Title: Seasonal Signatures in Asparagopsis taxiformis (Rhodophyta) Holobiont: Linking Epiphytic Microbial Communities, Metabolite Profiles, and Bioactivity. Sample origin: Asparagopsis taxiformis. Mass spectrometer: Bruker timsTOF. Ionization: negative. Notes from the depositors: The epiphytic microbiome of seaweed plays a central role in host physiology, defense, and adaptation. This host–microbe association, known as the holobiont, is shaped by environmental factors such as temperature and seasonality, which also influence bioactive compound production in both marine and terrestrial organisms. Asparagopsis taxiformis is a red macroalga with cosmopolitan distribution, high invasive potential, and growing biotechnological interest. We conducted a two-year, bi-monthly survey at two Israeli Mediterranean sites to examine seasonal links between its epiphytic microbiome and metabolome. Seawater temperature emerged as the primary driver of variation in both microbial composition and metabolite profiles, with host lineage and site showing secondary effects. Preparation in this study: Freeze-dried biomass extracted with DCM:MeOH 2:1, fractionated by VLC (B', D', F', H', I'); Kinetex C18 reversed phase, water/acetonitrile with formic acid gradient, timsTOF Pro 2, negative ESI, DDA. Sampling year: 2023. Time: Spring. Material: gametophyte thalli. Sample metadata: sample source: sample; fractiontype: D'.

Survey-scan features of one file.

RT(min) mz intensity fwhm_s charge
10.83 751.5389 1.7e3 7 -
10.83 705.0612 1.7e3 20 -
10.83 704.7766 1.6e3 9 -
10.83 704.7005 1.6e3 9 3
10.83 514.2730 1.5e3 16 -
10.83 742.6223 1.5e3 15 -
10.83 469.2887 1.4e3 33 -
10.83 827.3359 1.4e3 24 -
10.86 755.4251 2.4e3 42 -
10.86 718.8936 2.1e3 16 -
10.86 704.8464 1.9e3 13 -
10.86 704.8789 1.9e3 17 -
10.86 705.6548 1.9e3 9 -
10.86 755.5666 1.7e3 34 -
10.86 705.7875 1.5e3 18 -
10.89 681.4135 2.6e3 7 -
10.89 520.1856 2.4e3 7 -
10.89 199.1709 2.3e3 63 -
10.89 825.3358 2.2e3 56 -
10.89 917.6216 2.1e3 9 -
10.89 746.3480 2.0e3 17 -
10.89 732.5939 1.6e3 33 -
10.92 732.3321 2.5e3 26 -
10.92 736.5307 1.9e3 46 -
10.92 846.6407 1.8e3 34 -
10.92 671.2974 1.8e3 18 -
10.92 703.5465 1.8e3 29 -
10.92 861.3134 1.7e3 20 -
10.92 761.6207 1.5e3 20 -
10.92 669.4099 1.4e3 32 -
10.95 725.4473 1.8e3 20 -
10.95 673.2969 1.7e3 9 -
10.95 671.3520 1.5e3 28 -
10.97 539.3275 2.9e3 64 -
10.97 964.6305 2.3e3 17 -
10.97 365.2662 1.7e3 13 -
10.97 631.2903 1.6e3 20 -
10.99 288.7793 2.9e3 38 -
10.99 611.3849 2.7e3 47 1
10.99 735.5288 2.6e3 55 -
